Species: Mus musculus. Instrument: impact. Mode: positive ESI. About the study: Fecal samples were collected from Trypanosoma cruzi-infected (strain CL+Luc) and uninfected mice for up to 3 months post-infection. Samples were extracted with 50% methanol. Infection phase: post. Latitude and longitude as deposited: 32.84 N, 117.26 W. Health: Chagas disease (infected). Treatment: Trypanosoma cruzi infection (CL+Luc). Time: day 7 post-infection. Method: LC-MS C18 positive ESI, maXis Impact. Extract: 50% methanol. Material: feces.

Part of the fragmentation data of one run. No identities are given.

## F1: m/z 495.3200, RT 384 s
95.0902 : 14
104.1124 : 13
109.1066 : 16
121.1086 : 13
131.0732 : 29
165.0945 : 100
166.0967 : 21
179.0721 : 14
184.0771 : 71
191.1102 : 25
205.1251 : 22
317.2477 : 14
327.1965 : 79
328.1952 : 21
333.2441 : 52
355.1945 : 22
411.2519 : 45
461.2937 : 27
461.8012 : 17
477.3021 : 24
493.2589 : 17
493.3059 : 17

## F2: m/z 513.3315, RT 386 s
151.0790 : 5
329.1757 : 5
411.2531 : 4
413.2323 : 11
414.2344 : 5
493.2949 : 21
494.2985 : 7
495.3024 : 4
511.3040 : 100

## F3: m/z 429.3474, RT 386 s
109.1060 : 17
119.0903 : 13
121.1053 : 16
133.1055 : 27
135.1217 : 13
145.1040 : 34
147.1214 : 31
159.1207 : 28
161.1373 : 21
171.1213 : 24
173.1366 : 15
199.1515 : 14
201.1695 : 17
213.1659 : 20
227.1848 : 13
241.1983 : 14
255.2128 : 27
303.2339 : 19
411.3284 : 100
412.3310 : 31
426.2349 : 14
427.2395 : 21

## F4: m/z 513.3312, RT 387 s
151.0799 : 3
165.0988 : 4
413.2334 : 4
493.2945 : 16
494.2922 : 4
495.3089 : 4
510.2924 : 12
511.3042 : 100

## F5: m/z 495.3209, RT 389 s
109.1058 : 6
123.1232 : 8
137.1392 : 9
165.0958 : 35
166.0987 : 7
179.0734 : 8
184.0755 : 7
191.1091 : 14
205.1266 : 12
284.2373 : 6
327.1947 : 64
328.2025 : 18
355.1909 : 37
356.1921 : 8
393.2439 : 7
395.2198 : 10
411.2529 : 100
412.2549 : 32
413.2568 : 6
477.3021 : 18
478.3039 : 8
493.3024 : 6

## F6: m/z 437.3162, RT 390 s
93.0757 : 11
105.0746 : 10
107.0911 : 20
119.0905 : 12
121.1055 : 13
133.1062 : 12
135.1204 : 10
145.1063 : 16
147.1212 : 43
149.1001 : 8
149.1382 : 17
151.0802 : 12
157.1055 : 8
159.1208 : 22
161.1356 : 8
165.0951 : 100
166.0992 : 8
173.1347 : 11
201.1658 : 11
205.1264 : 19
217.1248 : 16
231.1415 : 16

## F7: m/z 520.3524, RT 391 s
86.1018 : 5
104.1122 : 23
125.0043 : 5
184.0771 : 100
185.0803 : 6
258.1129 : 3
502.3304 : 4

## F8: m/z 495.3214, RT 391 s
109.1048 : 6
165.0951 : 37
166.0984 : 9
179.0743 : 10
188.1496 : 15
191.1106 : 10
205.1263 : 10
222.1298 : 38
223.1342 : 7
258.1183 : 17
327.1949 : 47
328.1985 : 20
333.2430 : 8
335.2150 : 18
342.1793 : 11
355.1890 : 14
356.1942 : 7
411.2532 : 100
412.2571 : 23
477.3054 : 23
478.3034 : 9
493.2994 : 10

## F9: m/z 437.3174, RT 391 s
81.0758 : 11
93.0747 : 10
107.0910 : 22
119.0917 : 16
121.1052 : 12
133.1065 : 13
145.1052 : 15
147.1208 : 56
148.1239 : 11
149.0974 : 10
149.1362 : 17
151.0780 : 12
159.1204 : 20
165.0955 : 100
166.0975 : 10
173.1369 : 12
191.1086 : 17
201.1667 : 10
203.1109 : 13
205.1263 : 21
217.1247 : 23
231.1410 : 17

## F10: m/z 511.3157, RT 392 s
107.0933 : 12
135.1225 : 11
165.0940 : 41
327.1965 : 9
369.2014 : 37
370.2070 : 9
371.1848 : 15
395.2632 : 16
493.2417 : 9
493.2944 : 100
494.2984 : 29
509.2923 : 83

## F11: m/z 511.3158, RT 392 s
109.1050 : 11
149.1380 : 10
152.1189 : 9
165.0957 : 10
369.2093 : 45
370.2093 : 19
395.2626 : 34
396.2579 : 9
491.2847 : 12
493.2923 : 81
494.2965 : 27
495.3071 : 20
508.3103 : 10
509.2912 : 100

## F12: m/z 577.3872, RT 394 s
97.0698 : 8
107.0905 : 4
109.0704 : 14
141.0226 : 50
147.1222 : 5
159.0341 : 10
203.1459 : 5
217.1620 : 4
231.1792 : 5
239.1844 : 5
253.1972 : 4
257.1940 : 29
258.1967 : 7
271.2095 : 13
327.2738 : 5
365.3241 : 13
366.3221 : 4
383.3335 : 100
384.3378 : 29
385.3395 : 7
401.3453 : 27
402.3493 : 9

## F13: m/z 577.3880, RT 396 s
97.0692 : 17
109.0696 : 14
123.0848 : 6
141.0223 : 48
142.0261 : 8
147.1229 : 5
159.0329 : 14
159.1217 : 6
185.1359 : 7
203.1481 : 6
217.1633 : 6
253.1971 : 7
257.1939 : 28
258.1950 : 7
271.2085 : 17
272.2133 : 6
365.3230 : 17
366.3253 : 6
383.3340 : 100
384.3358 : 31
401.3430 : 28
402.3480 : 9

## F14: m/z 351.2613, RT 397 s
95.0906 : 9
121.0331 : 17
123.0472 : 8
172.0658 : 7
179.0363 : 12
349.2373 : 100

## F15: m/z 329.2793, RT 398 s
81.0759 : 59
91.0601 : 23
93.0750 : 34
95.0908 : 100
105.0739 : 16
107.0903 : 34
109.1056 : 61
119.0912 : 18
121.1059 : 44
123.1215 : 29
131.0898 : 19
133.1055 : 23
135.1216 : 53
139.1161 : 15
145.1054 : 18
147.1223 : 27
149.1375 : 21
155.1105 : 15
161.1359 : 28
173.1247 : 15
261.2255 : 39
279.2360 : 29

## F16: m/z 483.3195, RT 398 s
84.0858 : 7
119.0899 : 7
131.0753 : 8
135.1223 : 5
145.1020 : 6
147.1197 : 7
165.0955 : 7
308.2971 : 100
309.3050 : 40
310.3090 : 9
333.2424 : 5
351.2518 : 5
411.3239 : 6
446.2862 : 11
480.2726 : 5
481.2474 : 5
481.2966 : 31

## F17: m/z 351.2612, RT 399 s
81.0755 : 6
109.0366 : 6
123.0489 : 100
133.0605 : 7
137.0591 : 7
150.0587 : 7
151.0405 : 7
163.0794 : 6
167.0391 : 8
168.0689 : 6
178.0557 : 7
179.0385 : 10
196.0673 : 6
197.0509 : 10
305.2529 : 15
333.2493 : 31
349.1986 : 10
349.2380 : 62

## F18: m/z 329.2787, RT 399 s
67.0607 : 16
79.0606 : 24
81.0758 : 77
93.0754 : 40
95.0903 : 98
105.0751 : 20
107.0903 : 31
109.1061 : 100
119.0907 : 26
121.1057 : 51
123.1207 : 22
131.0896 : 24
133.1052 : 23
135.1220 : 50
145.1055 : 21
147.1212 : 27
149.1362 : 25
155.1110 : 19
161.1358 : 29
173.1223 : 25
261.2243 : 33
279.2346 : 26

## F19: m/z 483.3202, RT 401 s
123.0477 : 7
143.0891 : 7
145.1045 : 8
147.1235 : 13
149.1007 : 8
159.1200 : 14
165.0954 : 16
210.1384 : 11
303.1454 : 9
308.2981 : 100
309.3014 : 53
310.3018 : 8
333.2447 : 37
334.2459 : 10
423.3268 : 13
441.3412 : 25
480.2802 : 8
481.2928 : 56
481.3307 : 27

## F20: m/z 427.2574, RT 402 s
85.0331 : 41
86.0377 : 10
91.0598 : 14
119.0896 : 21
122.0324 : 14
123.1203 : 11
133.1057 : 20
144.1074 : 28
145.1072 : 13
147.1219 : 14
151.0805 : 50
159.1198 : 10
161.1373 : 13
164.0428 : 16
165.0962 : 13
189.1673 : 19
191.1113 : 18
201.1675 : 11
335.1916 : 13
353.1972 : 11
424.3447 : 100
425.3449 : 48

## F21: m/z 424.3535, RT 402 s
81.0758 : 8
85.0338 : 100
95.0915 : 11
107.0927 : 9
109.1066 : 9
121.1073 : 8
122.0330 : 19
123.1214 : 11
133.1060 : 14
144.1063 : 15
147.0826 : 9
147.1222 : 13
149.1345 : 10
151.0802 : 30
161.1378 : 10
165.0946 : 12
189.1689 : 13
191.1097 : 17
203.1848 : 9
317.1835 : 10
335.1922 : 46
353.2013 : 36

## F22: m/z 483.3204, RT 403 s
117.0607 : 13
145.1064 : 17
149.1011 : 11
151.0811 : 18
165.0976 : 17
166.0968 : 15
176.8649 : 12
308.2982 : 70
309.3034 : 23
331.2290 : 11
333.2407 : 35
423.3272 : 18
441.3397 : 16
463.2881 : 17
480.2865 : 11
481.2384 : 12
481.2970 : 100

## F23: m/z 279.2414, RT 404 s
67.0615 : 28
69.0759 : 6
71.0529 : 6
79.0591 : 10
81.0759 : 100
91.0596 : 12
93.0752 : 27
95.0911 : 100
105.0740 : 7
107.0908 : 21
109.1068 : 33
119.0914 : 14
121.1052 : 33
123.1222 : 9
131.0906 : 7
135.1215 : 21
137.1371 : 8
145.1052 : 10
149.1370 : 15
177.1300 : 7
192.9138 : 7
223.1743 : 9

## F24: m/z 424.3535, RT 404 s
85.0341 : 100
91.0598 : 13
95.0914 : 17
109.1059 : 13
119.0905 : 16
122.0315 : 13
131.0902 : 13
133.1050 : 23
144.1073 : 29
145.1088 : 21
147.1219 : 16
149.1004 : 27
151.0810 : 26
161.1360 : 13
165.0953 : 15
187.1555 : 16
189.1673 : 16
191.1138 : 23
317.1796 : 22
335.1932 : 64
336.1946 : 13
353.2034 : 56

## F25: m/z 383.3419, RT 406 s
81.0753 : 31
95.0904 : 34
105.0743 : 27
107.0905 : 46
109.1059 : 32
121.1053 : 33
131.0891 : 32
133.1052 : 82
135.1211 : 35
143.0907 : 27
145.1061 : 78
147.1217 : 42
149.1363 : 28
157.1061 : 69
159.1220 : 100
161.1370 : 39
171.1217 : 25
173.1356 : 31
199.1520 : 40
253.2027 : 26
281.2310 : 37
365.3237 : 68

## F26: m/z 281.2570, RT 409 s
67.0607 : 22
69.0756 : 35
79.0592 : 23
81.0758 : 82
83.0915 : 47
91.0605 : 30
93.0756 : 49
95.0907 : 100
97.1062 : 49
105.0746 : 24
107.0918 : 32
109.1067 : 65
119.0902 : 28
121.1061 : 50
123.1209 : 25
133.1060 : 51
135.1224 : 31
147.1208 : 43
149.1375 : 26
161.1375 : 28
163.1517 : 23
245.2271 : 29

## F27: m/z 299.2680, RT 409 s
69.0764 : 23
79.0607 : 25
81.0756 : 68
83.0915 : 45
93.0751 : 44
95.0907 : 100
97.0699 : 20
97.1059 : 39
105.0747 : 28
107.0908 : 52
109.1060 : 74
119.0900 : 31
121.1056 : 53
123.1218 : 33
133.1054 : 57
135.1217 : 48
147.1223 : 47
149.1366 : 34
161.1380 : 33
163.1524 : 31
175.1519 : 20
245.2297 : 17

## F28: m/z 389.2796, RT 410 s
93.0766 : 10
109.1068 : 9
119.0894 : 6
135.1221 : 6
137.1023 : 7
147.1190 : 6
149.1004 : 17
149.1402 : 7
151.0806 : 12
163.1172 : 11
165.0953 : 100
166.0994 : 9
177.0966 : 11
189.1305 : 7
191.1086 : 7
201.1693 : 5
203.1107 : 13
205.1248 : 18
217.1252 : 9
231.1431 : 6
343.2668 : 8
371.2632 : 10

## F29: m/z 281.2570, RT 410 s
67.0610 : 14
69.0766 : 24
79.0597 : 24
81.0754 : 74
83.0910 : 53
91.0601 : 31
93.0753 : 34
95.0908 : 100
97.0698 : 14
97.1064 : 26
105.0745 : 45
107.0905 : 41
109.1060 : 57
119.0900 : 44
121.1055 : 27
123.1211 : 22
133.1060 : 65
135.1219 : 36
147.1213 : 34
149.1377 : 31
161.1380 : 22
175.1525 : 20

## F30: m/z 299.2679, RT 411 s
67.0608 : 16
69.0770 : 17
79.0606 : 17
81.0756 : 39
83.0909 : 36
91.0597 : 17
93.0758 : 36
95.0910 : 100
97.1066 : 39
105.0746 : 24
107.0905 : 42
109.1058 : 55
119.0903 : 29
121.1058 : 45
123.1218 : 26
133.1059 : 40
135.1217 : 40
147.1212 : 31
149.1367 : 27
161.1364 : 21
163.1517 : 14
175.1520 : 13

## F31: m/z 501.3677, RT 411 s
131.0745 : 22
337.2736 : 14
353.2006 : 5
443.2612 : 7
483.3543 : 5
498.3248 : 5
498.3655 : 7
499.3772 : 100

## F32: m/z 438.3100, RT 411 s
107.0900 : 10
109.1052 : 7
131.0053 : 5
140.0747 : 5
145.1075 : 6
151.0800 : 14
155.0138 : 9
161.1365 : 4
163.1174 : 6
165.0950 : 27
187.0320 : 8
187.1146 : 4
189.0084 : 5
191.1130 : 8
215.1449 : 5
266.2365 : 5
266.2880 : 100
267.2899 : 23
284.2991 : 18
285.3052 : 6
364.2594 : 5
423.3295 : 6

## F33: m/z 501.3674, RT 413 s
104.1126 : 5
123.1262 : 3
131.0744 : 8
337.2726 : 4
338.2776 : 5
413.2111 : 3
443.2585 : 17
444.2599 : 3
445.2668 : 3
469.3629 : 3
483.3485 : 4
498.3236 : 4
498.3634 : 10
499.3769 : 100

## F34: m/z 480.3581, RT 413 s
86.1019 : 19
95.0908 : 9
104.1121 : 64
109.1066 : 6
123.1211 : 8
125.0049 : 37
137.1371 : 8
149.1004 : 12
165.0954 : 100
166.0672 : 6
166.0980 : 11
177.0956 : 11
181.0300 : 23
184.0773 : 90
185.0795 : 7
191.1107 : 12
203.1089 : 7
205.1246 : 21
217.1251 : 7
231.1415 : 20
240.1026 : 27
425.3436 : 18

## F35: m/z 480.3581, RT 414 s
86.1024 : 14
95.0922 : 9
104.1120 : 40
109.1065 : 8
123.1218 : 7
125.0048 : 28
137.1362 : 8
149.0999 : 9
163.1169 : 6
165.0954 : 100
166.0983 : 9
177.0943 : 10
181.0310 : 14
184.0768 : 62
191.1118 : 8
203.1117 : 9
205.1257 : 23
219.1416 : 9
231.1409 : 20
240.1029 : 18
245.1585 : 6
425.3450 : 15

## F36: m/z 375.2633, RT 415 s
95.0902 : 4
123.0853 : 6
123.1203 : 4
150.0772 : 3
151.0796 : 100
152.0831 : 11
163.0797 : 5
165.0963 : 4
177.0959 : 8
191.1108 : 27
192.1130 : 3
205.1262 : 5

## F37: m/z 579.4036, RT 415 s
123.1224 : 6
133.1059 : 7
135.1209 : 8
141.0224 : 46
147.1221 : 10
159.0338 : 8
161.1362 : 8
175.1517 : 7
187.1526 : 10
201.1681 : 8
203.1837 : 7
215.1828 : 10
241.1978 : 21
255.2128 : 14
257.2313 : 6
259.2097 : 11
283.2437 : 9
367.3387 : 100
368.3426 : 34
385.3493 : 52
386.3531 : 16
577.3568 : 11

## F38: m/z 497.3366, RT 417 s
495.3099 : 100

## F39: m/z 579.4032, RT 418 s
95.0901 : 7
121.1054 : 7
123.1238 : 9
133.1061 : 9
135.1208 : 12
141.0230 : 53
147.1212 : 12
161.1372 : 11
187.1525 : 13
189.1673 : 9
201.1681 : 11
205.1648 : 8
241.1975 : 20
255.2168 : 25
259.2075 : 10
269.2291 : 8
355.2681 : 12
367.3391 : 100
368.3404 : 34
385.3495 : 53
386.3497 : 22
577.3678 : 17

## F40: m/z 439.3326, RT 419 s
81.0750 : 9
95.0913 : 8
109.1061 : 10
119.0901 : 8
121.1038 : 8
133.1060 : 8
135.1217 : 22
147.1207 : 9
149.1358 : 17
151.0792 : 14
159.1218 : 14
165.0950 : 100
166.0979 : 16
175.1521 : 8
189.0950 : 11
191.1083 : 11
201.1676 : 11
203.1089 : 11
205.1257 : 22
217.1283 : 10
231.1425 : 14
266.2895 : 12

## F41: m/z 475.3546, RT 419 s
93.0750 : 5
95.0922 : 5
107.0889 : 6
109.1060 : 8
121.1054 : 4
133.1053 : 7
135.1222 : 17
147.1217 : 5
149.1004 : 6
149.1374 : 4
153.1316 : 9
165.0955 : 100
166.0994 : 14
177.0960 : 7
179.1112 : 6
189.0961 : 7
189.1311 : 6
191.1107 : 8
203.1104 : 11
205.1263 : 22
217.1260 : 4
231.1410 : 16

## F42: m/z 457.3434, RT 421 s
105.0764 : 8
107.0893 : 9
109.1050 : 9
119.0907 : 12
123.1214 : 11
133.1060 : 10
135.1212 : 13
145.1052 : 8
147.1212 : 11
149.1016 : 11
151.0802 : 27
153.1330 : 8
165.0949 : 100
166.0987 : 10
175.1518 : 8
177.0961 : 9
191.1111 : 19
203.1120 : 11
205.1267 : 30
231.1410 : 11
454.3084 : 16
455.2800 : 12

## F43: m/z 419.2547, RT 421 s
95.0912 : 9
109.1053 : 6
123.1211 : 10
151.0797 : 9
151.1158 : 7
154.0669 : 7
169.0899 : 8
177.0586 : 6
181.0889 : 13
182.0627 : 8
189.0951 : 5
195.1055 : 10
197.0844 : 100
198.0890 : 13
199.0827 : 6
205.0886 : 10
219.1048 : 9
231.1053 : 18
235.1008 : 14
237.1157 : 8
245.1218 : 6
263.1312 : 7

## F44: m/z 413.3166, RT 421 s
95.0914 : 7
105.0739 : 6
107.0893 : 7
109.1059 : 9
119.0937 : 7
121.1071 : 6
123.1220 : 7
133.1050 : 6
135.1217 : 17
137.0643 : 100
138.0679 : 8
147.1224 : 5
153.1302 : 6
161.1351 : 6
163.0795 : 26
175.1547 : 8
177.0953 : 44
178.0969 : 6
189.0944 : 6
191.1096 : 22
203.1845 : 6
397.3149 : 5

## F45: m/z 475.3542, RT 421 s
81.0758 : 5
93.0749 : 5
95.0901 : 6
107.0906 : 6
109.1062 : 4
119.0903 : 5
121.1056 : 8
123.1205 : 7
133.1057 : 8
135.1205 : 13
147.1209 : 6
149.0997 : 7
161.1364 : 4
165.0955 : 100
166.0995 : 10
177.0966 : 8
189.0942 : 5
191.1107 : 9
203.1102 : 13
205.1261 : 21
217.1246 : 6
231.1416 : 16

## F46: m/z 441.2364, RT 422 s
81.0767 : 11
107.0923 : 6
109.1061 : 9
121.1067 : 7
133.1055 : 12
135.1217 : 13
137.1015 : 7
145.1090 : 7
147.1210 : 12
149.1000 : 8
151.0816 : 8
159.1234 : 8
165.0958 : 100
166.0975 : 6
171.1232 : 9
177.0965 : 9
189.0963 : 14
191.1087 : 9
202.1026 : 6
203.1103 : 10
205.1252 : 18
231.1402 : 8

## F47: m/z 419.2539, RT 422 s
95.0918 : 9
107.0905 : 7
109.1060 : 7
123.1208 : 13
133.1062 : 9
151.1162 : 8
154.0676 : 8
167.0738 : 6
169.0912 : 9
181.0903 : 11
182.0638 : 6
191.0749 : 6
195.1054 : 11
197.0844 : 100
198.0886 : 14
205.0893 : 7
219.1053 : 7
231.1055 : 12
235.0998 : 14
237.1165 : 6
263.1300 : 6
401.2350 : 7

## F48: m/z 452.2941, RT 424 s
74.0123 : 4
81.0765 : 10
93.0748 : 10
95.0903 : 7
107.0883 : 6
109.1061 : 15
116.0209 : 6
120.0165 : 28
120.9988 : 7
121.1070 : 7
123.1218 : 9
133.1062 : 4
135.1212 : 7
138.0264 : 26
147.1208 : 9
149.1376 : 16
161.1351 : 3
162.0271 : 100
163.0285 : 4
165.0962 : 13
180.0359 : 5
203.1093 : 4

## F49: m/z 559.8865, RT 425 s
103.0814 : 20
117.0957 : 28
131.0746 : 100
132.0822 : 10
255.1643 : 8
317.1852 : 9
353.2536 : 12
526.3411 : 86
526.8439 : 42
527.3464 : 13
527.8550 : 8
557.2912 : 11
558.3073 : 11

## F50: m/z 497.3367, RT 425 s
107.0894 : 4
109.1058 : 4
123.1219 : 3
131.0767 : 9
165.0933 : 32
166.0975 : 6
177.0952 : 4
203.1097 : 5
205.1286 : 10
355.1844 : 5
395.2591 : 3
423.2517 : 4
433.2647 : 4
441.3378 : 6
442.3367 : 5
451.2772 : 8
460.3031 : 7
477.2917 : 3
495.3093 : 100

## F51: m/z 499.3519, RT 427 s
433.2622 : 9
451.2778 : 12
452.2832 : 3
460.8066 : 6
496.3146 : 16
496.8140 : 5
497.3250 : 100

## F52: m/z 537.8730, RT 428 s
103.0428 : 30
103.0800 : 21
105.0759 : 27
117.0565 : 23
117.0962 : 89
131.0746 : 46
132.1048 : 34
157.1268 : 23
175.1392 : 46
233.2330 : 22
361.1875 : 23
403.2330 : 21
477.2770 : 29
504.3244 : 100
504.8265 : 33
511.3351 : 37
535.3318 : 32

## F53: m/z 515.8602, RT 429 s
87.0509 : 33
115.0800 : 43
117.0969 : 77
121.1048 : 34
131.0773 : 31
157.1259 : 29
161.1370 : 28
175.1378 : 65
313.2122 : 38
347.2644 : 27
415.2354 : 33
447.3048 : 36
482.3161 : 51
489.3313 : 32
513.3209 : 100
513.3522 : 99
514.2578 : 44
514.3142 : 57
514.3569 : 49

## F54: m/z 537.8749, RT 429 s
103.0436 : 49
111.0864 : 34
117.0960 : 100
175.1362 : 57
313.2074 : 43
361.1871 : 49
393.2443 : 33
477.2737 : 65
495.3120 : 32
504.3344 : 31
504.8280 : 39
511.3389 : 59
511.8365 : 37
535.3196 : 31

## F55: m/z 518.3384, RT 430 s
99.0863 : 53
103.0428 : 28
117.0950 : 82
157.1275 : 26
375.1994 : 55
429.2877 : 31
433.2442 : 40
489.3188 : 46
491.3005 : 62
515.2713 : 66
515.3393 : 74
515.3677 : 100
516.2681 : 43
516.3282 : 28
516.3758 : 72

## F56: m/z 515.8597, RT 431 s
99.0868 : 16
103.0454 : 23
117.0955 : 45
151.0791 : 22
161.0876 : 15
175.1371 : 49
353.1972 : 17
375.1966 : 16
433.2405 : 41
482.3204 : 15
489.3245 : 26
489.8369 : 28
495.3047 : 20
513.3182 : 39
513.3564 : 71
514.2606 : 100
514.3161 : 28

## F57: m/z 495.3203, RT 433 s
86.1044 : 24
116.0753 : 56
122.0326 : 18
133.1068 : 19
135.1212 : 17
155.0138 : 100
165.0961 : 41
191.1107 : 17
205.1228 : 20
355.1909 : 22
467.3096 : 30
493.3036 : 80

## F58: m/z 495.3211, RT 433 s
86.1032 : 41
98.9884 : 53
116.0747 : 64
155.0157 : 100
165.0955 : 47
247.1407 : 24
477.2964 : 25
493.2924 : 67

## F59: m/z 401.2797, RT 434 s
135.1214 : 5
151.0795 : 100
152.0833 : 8
165.0955 : 4
177.0949 : 9
191.1104 : 29
192.1138 : 5
203.1119 : 3
205.1262 : 11

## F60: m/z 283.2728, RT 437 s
69.0760 : 23
79.0604 : 34
81.0758 : 42
83.0915 : 67
93.0752 : 56
95.0906 : 61
97.0702 : 43
97.1064 : 66
107.0902 : 86
109.1064 : 43
111.0849 : 36
111.1225 : 20
121.1051 : 100
125.1006 : 22
135.1214 : 88
139.1164 : 36
149.1366 : 67
153.1316 : 21
163.1526 : 36
167.1478 : 17
177.1665 : 20
181.1626 : 15

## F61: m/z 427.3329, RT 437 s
123.0847 : 3
135.1202 : 6
151.0793 : 100
152.0836 : 11
165.0942 : 5
177.0956 : 6
191.1109 : 22
205.1264 : 9
339.2243 : 6
357.2338 : 4

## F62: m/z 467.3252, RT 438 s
151.0804 : 6
193.1223 : 3
194.1299 : 8
317.2475 : 100
318.2504 : 23
465.2971 : 14

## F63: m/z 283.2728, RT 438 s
69.0762 : 39
79.0593 : 39
81.0752 : 61
83.0911 : 74
93.0755 : 71
95.0906 : 86
97.0698 : 62
97.1061 : 79
107.0905 : 90
109.1064 : 41
111.0848 : 30
111.1210 : 16
121.1056 : 99
123.1222 : 15
125.1011 : 36
135.1215 : 100
139.1161 : 35
149.1370 : 60
153.1301 : 24
163.1529 : 42
177.1679 : 26
247.2471 : 15
